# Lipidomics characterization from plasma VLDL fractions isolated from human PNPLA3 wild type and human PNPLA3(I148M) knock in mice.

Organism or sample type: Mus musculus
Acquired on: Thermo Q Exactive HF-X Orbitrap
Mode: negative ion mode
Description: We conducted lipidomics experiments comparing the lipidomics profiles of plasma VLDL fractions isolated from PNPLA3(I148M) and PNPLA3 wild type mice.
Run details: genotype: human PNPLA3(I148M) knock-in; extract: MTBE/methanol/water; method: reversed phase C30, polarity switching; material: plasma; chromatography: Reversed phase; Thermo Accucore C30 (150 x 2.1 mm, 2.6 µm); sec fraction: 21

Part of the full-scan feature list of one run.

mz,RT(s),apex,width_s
304.127,1399,7.9e4,6
248.730,1400,1.3e5,26
249.214,1400,9.0e4,10
386.130,1400,8.7e4,9
472.408,1400,7.7e4,10
249.220,1400,7.6e4,6
510.882,1401,1.1e5,16
229.937,1401,9.8e4,5
508.894,1401,9.0e4,13
309.171,1401,8.2e4,14
649.651,1401,6.7e4,10
713.620,1402,1.2e5,25
253.089,1402,1.0e5,24
247.795,1402,8.4e4,5
224.871,1403,1.6e5,13
852.964,1403,1.3e5,16
542.486,1403,1.1e5,23
426.985,1403,1.0e5,26
486.423,1403,9.9e4,15
492.856,1403,8.2e4,8
301.526,1403,7.9e4,18
357.116,1404,1.4e5,8
200.919,1404,1.2e5,39
247.094,1404,1.1e5,33
371.169,1404,1.0e5,10
371.901,1405,1.1e5,15
458.895,1405,1.0e5,10
570.517,1405,9.9e4,9
269.140,1405,9.9e4,12
257.940,1405,9.2e4,5
653.608,1405,9.0e4,4
567.537,1405,8.0e4,12
344.091,1406,9.9e4,4
620.864,1406,8.0e4,12
663.667,1407,1.2e5,5
384.084,1407,1.1e5,20
511.474,1407,1.1e5,14
521.915,1407,7.5e4,9
625.577,1408,1.2e5,31
456.898,1408,1.1e5,9
399.960,1408,1.0e5,13
292.090,1409,1.4e5,16
793.630,1409,1.3e5,54
273.121,1409,1.2e5,38
378.919,1409,1.2e5,31
514.921,1409,1.0e5,11
702.588,1410,1.3e5,6
454.436,1410,8.9e4,25
428.101,1411,1.1e5,46
756.945,1411,9.5e4,6
204.970,1411,6.3e4,20
386.130,1412,1.1e5,6
529.471,1412,1.0e5,16
427.156,1412,1.0e5,11
557.503,1412,8.6e4,19
383.119,1412,7.5e4,10
466.944,1412,7.3e4,13
355.124,1412,6.5e4,10
569.514,1413,1.9e5,24
522.911,1413,1.0e5,27
250.160,1413,8.4e4,9
763.604,1413,7.6e4,4
677.682,1413,7.0e4,5
607.604,1413,6.4e4,7
325.185,1413,1.6e5,146
472.936,1413,1.2e5,26
219.098,1413,7.1e4,6
401.926,1413,7.0e4,9
221.154,1413,5.9e4,6
276.103,1414,9.7e4,4
863.842,1414,9.7e4,6
331.113,1414,9.3e4,23
212.911,1414,6.7e4,6
241.095,1415,1.2e5,20
588.836,1416,8.4e4,10
333.938,1416,7.7e4,16
762.602,1417,1.5e5,17
586.838,1418,1.1e5,10
510.882,1418,9.8e4,58
308.916,1418,9.0e4,10
264.934,1419,1.1e5,38
344.091,1419,1.0e5,10
385.939,1420,1.2e5,18
361.148,1420,8.5e4,35
250.160,1420,6.2e4,6
486.424,1421,9.3e4,11
1029.871,1421,7.7e4,14
262.075,1422,1.8e5,10
346.872,1422,1.6e5,7
317.965,1422,1.2e5,55
514.455,1422,1.1e5,25
426.985,1422,1.0e5,18
556.871,1422,8.7e4,29
236.106,1423,1.3e5,55
248.730,1423,1.2e5,10
313.046,1423,1.2e5,59
257.940,1423,1.0e5,5
570.517,1423,1.0e5,29
579.573,1423,8.6e4,5
852.964,1423,7.8e4,17
891.874,1424,8.1e4,7
248.828,1425,1.1e5,32
485.162,1425,8.1e4,7
385.134,1425,7.6e4,6
621.619,1425,7.3e4,7
213.099,1425,7.2e4,8
229.916,1426,6.5e4,8
200.919,1427,9.5e4,17
653.608,1427,6.8e4,5
586.838,1427,1.0e5,47
315.142,1427,8.4e4,13
719.587,1427,8.3e4,17
399.150,1427,7.8e4,13
429.136,1427,6.3e4,11
565.557,1428,1.2e5,16
276.104,1428,9.7e4,12
384.948,1429,1.1e5,53
458.895,1429,1.1e5,17
399.960,1429,9.8e4,16
401.925,1429,8.0e4,6
584.841,1429,7.0e4,6
344.091,1430,1.0e5,9
250.160,1430,9.5e4,23
763.606,1430,6.4e4,6
780.752,1431,9.6e4,9
386.130,1431,9.3e4,6
317.082,1431,9.2e4,25
219.098,1431,7.7e4,18
250.981,1432,1.2e5,37
248.831,1432,1.1e5,9
286.116,1432,9.7e4,10
498.785,1432,9.7e4,9
756.945,1432,8.0e4,26
294.953,1432,7.2e4,7
702.589,1433,1.3e5,31
542.486,1433,9.5e4,11
225.897,1433,9.5e4,30
247.795,1433,9.3e4,37
863.844,1433,9.1e4,9
492.856,1434,1.0e5,14
454.435,1434,8.1e4,7
584.907,1435,6.9e4,7
808.785,1435,6.6e4,8
249.150,1436,9.8e4,12
606.849,1436,8.4e4,30
793.630,1437,9.5e4,13
458.895,1437,8.1e4,11
594.963,1437,7.0e4,7
279.121,1437,6.3e4,7
276.104,1438,1.1e5,5
304.127,1438,8.5e4,16
362.876,1438,8.1e4,11
248.895,1439,1.8e5,9
259.105,1439,7.6e4,4
585.534,1439,7.5e4,7
919.906,1439,6.9e4,4
710.650,1439,6.8e4,11
257.126,1440,1.1e5,6
346.872,1440,1.1e5,11
763.606,1440,8.9e4,9
521.915,1440,6.7e4,6
299.148,1440,6.6e4,18
248.937,1441,1.6e5,5
384.084,1441,9.8e4,19
294.953,1441,8.3e4,8
200.919,1441,1.1e5,18
257.939,1441,1.1e5,7
807.781,1441,1.1e5,7
891.874,1441,8.6e4,13
586.904,1441,8.4e4,12
292.090,1442,1.1e5,17
221.154,1443,8.9e4,12
403.159,1443,7.8e4,6
403.093,1444,2.1e5,90
470.973,1444,7.4e4,8
467.948,1445,8.2e4,13
249.219,1445,6.5e4,7
229.108,1445,5.7e4,9
456.898,1446,8.8e4,10
863.843,1446,8.2e4,11
442.895,1447,1.2e5,25
362.876,1447,1.0e5,16
840.945,1447,9.6e4,7
276.104,1447,9.2e4,7
229.937,1447,7.4e4,7
544.967,1448,9.1e4,30
557.503,1448,7.9e4,12
798.607,1448,1.5e5,135
779.749,1448,1.3e5,32
375.164,1448,1.2e5,41
269.140,1448,1.1e5,17
344.091,1448,9.8e4,12
383.354,1448,9.6e4,23
250.964,1448,8.8e4,23
468.451,1449,7.7e4,10
653.609,1449,6.9e4,11
250.981,1450,1.2e5,16
357.117,1450,1.2e5,10
522.910,1450,8.2e4,10
854.962,1451,8.7e4,10
